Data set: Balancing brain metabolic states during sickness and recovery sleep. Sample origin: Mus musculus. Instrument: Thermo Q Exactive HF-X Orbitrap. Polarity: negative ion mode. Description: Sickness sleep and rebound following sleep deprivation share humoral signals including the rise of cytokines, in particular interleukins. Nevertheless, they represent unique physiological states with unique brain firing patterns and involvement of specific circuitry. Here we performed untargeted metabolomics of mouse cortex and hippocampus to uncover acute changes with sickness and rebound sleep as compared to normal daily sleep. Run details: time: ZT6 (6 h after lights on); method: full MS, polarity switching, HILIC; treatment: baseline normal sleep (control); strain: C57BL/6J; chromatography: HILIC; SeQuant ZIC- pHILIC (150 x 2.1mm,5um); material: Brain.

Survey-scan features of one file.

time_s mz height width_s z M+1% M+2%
16 87.0451 3.4e6 10 - - -
16 105.0457 2.2e5 10 - - -
16 131.0362 1.7e5 9 - - -
18 107.0362 9.0e5 10 - - -
18 121.0518 5.4e5 5 - - -
18 132.0566 5.1e5 10 - - -
18 163.0626 4.6e5 8 - - -
18 136.0515 4.6e5 6 - - -
18 148.0516 3.9e5 8 - - -
18 122.0359 2.8e5 8 - - -
18 134.0359 2.5e5 13 - - -
18 133.0519 2.4e5 11 - - -
18 147.0676 2.0e5 7 - - -
18 175.0625 1.9e5 6 - - -
18 135.0676 1.6e5 10 - - -
18 152.0464 1.6e5 8 - - -
19 93.0345 3.4e6 5 - - -
25 93.0345 3.5e6 19 - - -
25 112.9855 7.4e5 8 - - -
28 138.0196 3.3e6 34 - - -
28 91.0301 5.2e5 6 - - -
28 130.0409 2.3e5 6 - - -
28 107.0443 2.3e5 5 - - -
29 109.0406 1.6e6 5 1 5 -
29 107.0362 1.4e6 5 - - -
29 163.0624 8.8e5 5 - - -
29 132.0566 8.5e5 5 - - -
29 121.0518 7.9e5 5 - - -
29 148.0516 7.1e5 5 - - -
29 136.0515 6.8e5 5 - - -
29 82.0410 5.9e5 6 - - -
29 145.0519 5.9e5 5 - - -
29 122.0359 5.2e5 5 - - -
29 134.0359 4.9e5 5 - - -
29 124.0515 4.8e5 5 - - -
29 175.0624 4.2e5 7 - - -
29 150.0671 4.1e5 5 - - -
29 133.0519 4.0e5 5 - - -
29 120.0566 3.9e5 6 - - -
29 135.0675 3.7e5 7 - - -
29 110.0359 3.5e5 6 - - -
29 177.0781 3.3e5 8 - - -
29 147.0675 3.3e5 5 - - -
29 95.0250 3.0e5 5 - - -
29 149.0468 2.8e5 8 - - -
29 162.0672 2.8e5 8 - - -
29 125.0355 2.7e5 5 - - -
29 131.0362 2.6e5 9 - - -
29 108.0202 2.5e5 7 - - -
29 81.0458 2.5e5 5 - - -
29 118.0410 2.4e5 5 - - -
29 152.0464 2.3e5 6 - - -
29 134.0723 2.3e5 5 - - -
29 107.0250 2.2e5 11 - - -
29 68.0141 2.1e5 6 - - -
29 157.0521 2.1e5 8 - - -
29 113.0356 1.9e5 5 - - -
29 140.0464 1.8e5 7 - - -
29 166.0615 1.8e5 7 - - -
29 186.0784 1.7e5 11 - - -
29 189.0779 1.7e5 7 - - -
29 108.0566 1.5e5 8 - - -
29 139.0512 1.4e5 7 - - -
32 116.9284 3.7e6 11 - - -
32 174.0407 6.9e5 88 - - -
33 129.0920 2.4e6 13 - - -
34 82.0410 4.9e5 5 - - -
34 163.0624 4.2e5 5 - - -
34 111.0563 3.3e5 5 - - -
34 121.0518 3.1e5 5 - - -
34 105.0457 2.6e5 5 - - -
34 97.0406 2.2e5 6 - - -
36 112.9855 7.8e5 7 - - -
37 123.0215 4.1e5 40 - - -
38 151.0399 6.7e5 29 - - -
41 106.0410 1.9e6 5 - - -
41 112.9855 8.1e5 10 - - -
42 143.1076 3.2e6 10 - - -
43 73.0295 2.0e6 8 - - -
45 106.0410 2.6e6 7 - - -
45 145.0519 2.0e5 7 - - -
46 93.0345 3.5e6 10 - - -
46 107.0363 9.7e5 5 - - -
46 121.0519 4.3e5 5 - - -
46 163.0623 4.2e5 6 - - -
46 148.0516 3.4e5 6 - - -
46 134.0359 3.1e5 5 - - -
46 122.0358 2.8e5 5 - - -
46 133.0519 2.2e5 9 - - -
46 175.0625 1.8e5 8 - - -
46 147.0675 1.5e5 9 - - -
49 138.0196 3.3e6 8 - - -
50 129.0920 2.4e6 10 - - -
50 73.0295 2.1e6 5 - - -
50 115.0400 9.6e5 9 - - -
50 151.0400 6.7e5 24 - - -
51 143.1077 3.1e6 5 - - -
52 96.9696 9.9e5 5 - - -
52 93.0013 7.4e5 9 - - -
53 93.0345 3.6e6 8 - - -
53 91.0301 5.3e5 5 - - -
53 107.0362 5.3e5 5 - - -
53 132.0566 4.2e5 5 - - -
53 145.0519 2.5e5 3 - - -
53 120.0566 2.4e5 5 - - -
53 107.0444 1.9e5 5 - - -
53 130.0409 1.8e5 8 - - -
53 105.0458 1.7e5 7 - - -
53 186.0785 1.4e5 8 - - -
54 143.1077 3.2e6 11 - - -
54 129.0921 2.4e6 8 - - -
56 87.0451 3.5e6 7 - - -
60 135.9450 1.3e6 28 - - -
60 83.0251 9.6e5 5 - - -
60 145.0519 2.6e5 5 - - -
60 133.0519 2.1e5 5 - - -
60 81.0458 2.0e5 5 - - -
61 93.0345 3.6e6 31 - - -
61 115.0400 9.1e5 10 - - -
61 137.9405 4.8e5 17 - - -
62 116.9284 3.8e6 17 - - -
62 138.0196 3.3e6 6 - - -
62 129.0920 2.4e6 6 - - -
62 73.0295 2.2e6 14 - - -
62 112.9855 8.0e5 18 - - -
68 143.1076 3.0e6 6 - - -
70 107.0362 8.2e5 3 - - -
70 121.0518 4.3e5 5 - - -
70 163.0624 3.6e5 6 - - -
70 148.0515 3.0e5 8 - - -
70 135.0676 1.5e5 3 - - -
72 132.0566 4.8e5 5 - - -
72 145.0519 2.4e5 8 - - -
72 133.0519 2.1e5 15 - - -
72 131.0362 1.7e5 10 - - -
72 147.0676 1.4e5 6 - - -
73 473.2824 8.8e5 17 1 30 -
73 123.0215 3.5e5 10 - - -
74 129.0920 2.4e6 9 - - -
74 421.2265 4.8e5 10 1 22 -
75 143.1076 3.3e6 8 - - -
75 534.9844 2.7e6 16 1 12 -
75 506.9893 1.7e6 11 1 13 -
75 309.1743 5.1e5 8 - - -
75 353.2156 2.9e5 9 - - -
75 337.2054 2.5e5 7 - - -
75 397.2262 1.9e5 9 - - -
75 381.2314 1.4e5 9 - - -
76 293.1793 3.2e6 9 1 12 -
76 513.2751 2.0e6 8 1 25 6
76 442.9933 1.5e6 15 1 11 -
76 369.3008 5.9e5 10 1 34 -
76 549.3200 4.7e5 8 1 32 -
76 412.9827 4.3e5 9 - - -
76 353.2001 3.6e5 11 - - -
76 691.2790 3.4e5 9 - - -
76 307.1583 3.2e5 10 - - -
76 511.2593 2.5e5 13 - - -
76 183.0104 2.0e5 7 - - -
76 323.1896 1.7e5 6 - - -
76 323.1685 1.6e5 9 - - -
76 77.7931 1.6e5 11 - - -
76 341.2694 1.6e5 10 - - -
76 81.2970 1.6e5 10 - - -
76 397.3320 1.5e5 5 - - -
77 303.2328 9.1e5 10 1 26 -
77 255.2396 6.6e5 11 - - -
77 447.1342 6.5e5 16 1 22 -
77 467.3140 4.7e5 11 1 26 -
77 546.3200 2.8e5 13 - - -
77 367.1591 2.6e5 6 - - -
77 309.2799 2.0e5 8 - - -
77 309.1530 1.9e5 8 - - -
77 327.2328 1.6e5 7 - - -
77 383.3529 1.4e5 6 - - -
78 129.0920 2.3e6 7 - - -
78 89.0243 1.6e6 26 - - -
78 267.2330 5.0e5 10 - - -
78 321.2104 2.7e5 13 - - -
78 187.0974 2.5e5 9 - - -
78 96.9600 1.7e5 10 - - -
78 255.2488 1.4e5 7 - - -
79 241.2173 1.2e6 20 1 16 -
79 135.9449 1.1e6 36 - - -
79 248.0799 9.8e5 9 2 20 -
79 279.2329 9.5e5 9 1 19 -
79 270.2073 5.9e5 17 - - -
79 253.2174 5.7e5 21 - - -
79 297.1474 3.5e5 8 - - -
81 227.2016 3.7e6 9 1 16 -
81 277.1807 2.0e6 11 1 23 -
81 255.2268 7.1e5 7 1 23 -
81 269.2123 4.2e5 11 - - -
81 327.2176 1.5e5 9 - - -
81 560.3354 1.4e5 4 - - -
81 295.2276 1.4e5 7 - - -
82 87.0451 3.4e6 7 - - -
82 199.1703 2.8e6 11 1 10 -
82 293.1755 4.1e5 6 - - -
82 213.1859 4.0e5 11 - - -
82 134.8945 2.1e5 4 - - -
83 77.2722 8.4e5 7 - - -
83 77.3828 4.8e5 7 - - -
83 255.2226 3.8e5 10 - - -
83 655.4221 3.2e5 6 - - -
83 173.8608 3.1e5 7 - - -
83 299.2016 2.9e5 8 - - -
83 489.2605 2.7e5 4 - - -
83 166.0403 1.8e5 4 - - -
84 138.0195 3.2e6 20 - - -
84 711.4231 2.0e6 10 1 46 20
84 165.0407 2.0e6 9 - - -
84 77.2714 1.2e6 8 - - -
84 223.0283 9.9e5 12 - - -
84 105.9698 8.5e5 30 - - -
84 693.4128 7.4e5 12 - - -
84 283.3491 4.9e5 3 - - -
84 221.1546 4.0e5 10 - - -
84 173.8586 3.8e5 9 - - -
84 269.1393 3.5e5 9 - - -
84 271.2277 3.1e5 18 - - -
84 240.0593 2.5e5 4 - - -
84 174.1097 1.8e5 4 - - -
85 239.0596 1.6e6 12 - - -
85 313.0784 7.1e5 7 - - -
85 727.4180 4.9e5 8 - - -
85 340.3300 4.7e5 14 - - -
85 698.2947 3.3e5 4 - - -
86 457.2262 1.3e6 25 - - -
86 93.0012 8.0e5 193 - - -
86 367.3578 4.7e5 13 - - -
86 77.3834 3.4e5 12 - - -
86 134.0359 3.2e5 7 - - -
86 253.1442 2.9e5 7 - - -
86 120.0566 2.4e5 9 - - -
86 104.8245 2.1e5 8 - - -
87 297.2431 3.4e6 13 1 18 -
87 485.2803 1.5e6 13 1 26 39
87 284.6577 1.3e6 13 - - -
87 282.2702 9.1e5 11 - - -
87 297.2799 7.6e5 20 - - -
87 375.3115 5.3e5 11 - - -
87 279.1636 5.2e5 29 - - -
87 297.0469 4.8e5 10 - - -
87 325.3110 3.4e5 17 - - -
87 71.3191 2.5e5 17 - - -
88 133.0657 3.3e6 6 - - -
88 723.5957 2.3e6 13 1 55 -
88 71.0677 2.2e6 16 - - -
88 339.3266 2.0e6 14 - - -
88 85.0294 1.9e6 4 - - -
88 71.0683 1.8e6 16 - - -
88 284.2580 1.8e6 16 - - -
88 283.2923 1.8e6 7 - - -
88 715.6103 1.6e6 11 1 46 -
88 283.2398 1.6e6 6 - - -
88 284.2762 1.3e6 14 - - -
88 281.8810 1.3e6 12 - - -
88 329.2695 1.1e6 17 - - -
88 403.3063 1.1e6 12 - - -
88 417.3221 8.5e5 17 - - -
88 282.2434 7.3e5 13 - - -
88 373.2594 6.2e5 9 - - -
88 695.5649 5.2e5 10 - - -
88 336.3273 3.7e5 17 - - -
88 166.0510 3.6e5 30 - - -
88 71.3186 2.8e5 12 - - -
88 239.1216 2.7e5 13 - - -
88 231.1027 2.5e5 14 - - -
90 269.2485 3.8e6 18 1 24 -
90 283.2522 3.6e6 16 1 23 -
90 457.1868 1.4e6 11 - - -
90 344.2806 1.1e6 19 1 28 -
90 145.0505 1.0e6 21 - - -
90 285.1260 8.8e5 8 - - -
90 326.2701 7.8e5 19 - - -
90 205.1596 7.4e5 10 - - -
90 371.2804 6.8e5 10 - - -
90 189.0920 5.7e5 19 - - -
90 285.6676 3.7e5 8 - - -
90 418.3173 3.1e5 20 - - -
90 163.0764 2.6e5 18 - - -
91 255.2409 1.0e6 17 - - -
91 310.3114 6.8e5 21 - - -
91 528.2731 4.3e5 9 - - -
91 827.4022 4.1e5 9 - - -
91 126.0308 3.3e5 23 - - -
91 779.4920 3.0e5 16 - - -
92 298.2747 1.9e6 14 1 28 -
92 771.5063 1.5e6 10 1 49 -
92 70.5710 1.3e6 18 - - -
92 70.5716 1.2e6 18 - - -
92 115.0399 1.2e6 45 - - -
92 219.1026 1.2e6 12 - - -
92 255.2255 8.8e5 16 - - -
92 286.2741 8.1e5 10 - - -
92 186.1134 6.5e5 18 - - -
92 552.2733 6.4e5 10 - - -
92 191.0713 5.2e5 11 - - -
92 268.2643 4.5e5 18 - - -
92 395.2434 4.1e5 20 - - -
92 211.1338 3.5e5 11 - - -
92 275.1692 3.3e5 12 - - -
92 69.0345 2.0e5 9 - - -
93 87.0450 3.8e6 10 1 6 -
93 73.0294 2.0e6 27 - - -
93 314.2698 1.7e6 14 - - -
93 97.0294 1.3e6 13 - - -
93 299.2586 9.5e5 16 - - -
93 283.2364 7.9e5 13 - - -
93 312.2543 7.4e5 19 - - -
93 722.5996 5.5e5 19 - - -
93 310.2385 4.6e5 14 - - -
93 506.2884 4.0e5 12 - - -
93 404.3097 3.3e5 9 - - -
94 242.1762 2.7e6 7 1 18 -
94 280.2650 1.9e6 13 - - -
94 283.3059 1.5e6 10 - - -
94 458.2291 4.1e5 6 - - -
94 524.2780 4.1e5 12 - - -
95 83.0250 1.1e6 4 - - -
95 109.0406 8.0e5 8 - - -
95 107.0362 7.6e5 12 - - -
95 91.0300 6.1e5 10 - - -
95 127.0399 3.9e5 16 - - -
95 124.0514 3.4e5 22 - - -
95 283.2081 2.9e5 12 - - -
95 82.0413 2.8e5 12 - - -
95 249.1496 1.9e5 26 - - -
95 82.0298 1.8e5 9 - - -
96 148.0515 4.1e5 7 - - -
96 135.0675 3.6e5 9 - - -
96 163.0623 3.3e5 17 - - -
96 134.0358 3.0e5 11 - - -
96 179.0564 2.0e5 9 - - -
96 125.0970 1.8e5 25 - - -
97 112.9855 1.3e6 31 - - -
97 185.0276 1.2e6 10 - - -
97 226.1812 4.5e5 12 - - -
97 155.0712 2.9e5 20 - - -
97 213.1859 2.8e5 22 - - -
97 261.1496 2.3e5 26 - - -
97 74.9907 2.1e5 24 - - -
97 330.2649 2.1e5 11 - - -
97 94.9814 2.0e5 6 - - -
97 725.6018 1.7e5 9 - - -
97 133.0141 1.5e5 21 - - -
98 93.0344 3.4e6 10 - - -
98 129.0920 2.5e6 25 - - -
98 241.0846 9.0e5 7 - - -
98 132.0566 5.4e5 18 - - -
98 136.0514 4.2e5 10 - - -
98 121.0518 3.4e5 10 - - -
98 145.0519 2.7e5 15 - - -
98 111.0450 2.6e5 21 - - -
98 120.0566 2.6e5 6 - - -
98 297.0468 1.9e5 15 - - -
100 255.2434 4.1e5 13 - - -
100 478.2936 4.1e5 11 - - -
100 228.1604 4.0e5 6 - - -
100 282.3206 3.8e5 13 - - -
100 147.0675 2.7e5 10 - - -
100 177.0919 2.2e5 16 - - -
100 215.0672 2.0e5 12 - - -
100 221.1546 1.8e5 12 - - -
100 118.0409 1.7e5 16 - - -
100 207.0119 1.7e5 13 - - -
100 125.0355 1.5e5 13 - - -
100 185.0566 1.4e5 19 - - -
101 134.8945 2.2e5 15 - - -
101 99.0087 2.1e5 19 - - -
102 255.2404 4.1e5 7 - - -
102 213.9637 2.1e5 10 - - -
102 107.0501 2.1e5 21 - - -
102 311.6538 2.0e5 6 - - -
102 167.0712 1.5e5 15 - - -
102 170.1185 1.4e5 11 - - -
102 72.9930 1.4e5 27 - - -
103 300.1813 1.9e6 7 1 16 -
103 149.0606 3.5e5 17 - - -
103 199.0069 2.2e5 7 - - -
103 483.2224 2.2e5 10 - - -
103 341.0193 2.0e5 7 - - -
103 500.2784 1.6e5 6 - - -
104 93.0345 3.6e6 21 - - -
104 151.0399 1.8e6 10 1 11 -
104 403.0200 1.9e5 6 - - -
104 281.0801 1.8e5 6 - - -
105 143.1076 3.1e6 16 - - -
105 254.1162 1.5e6 6 - - -
105 171.0120 2.3e5 4 - - -
106 73.0294 2.0e6 4 1 5 -
106 252.1006 2.6e5 6 - - -
106 418.2445 2.3e5 7 - - -
106 225.0076 1.6e5 7 - - -
106 153.0920 1.5e5 17 - - -
107 129.0920 2.3e6 9 - - -
107 135.0450 8.3e5 6 - - -
107 236.1056 5.4e5 4 - - -
107 375.2024 2.6e5 4 - - -
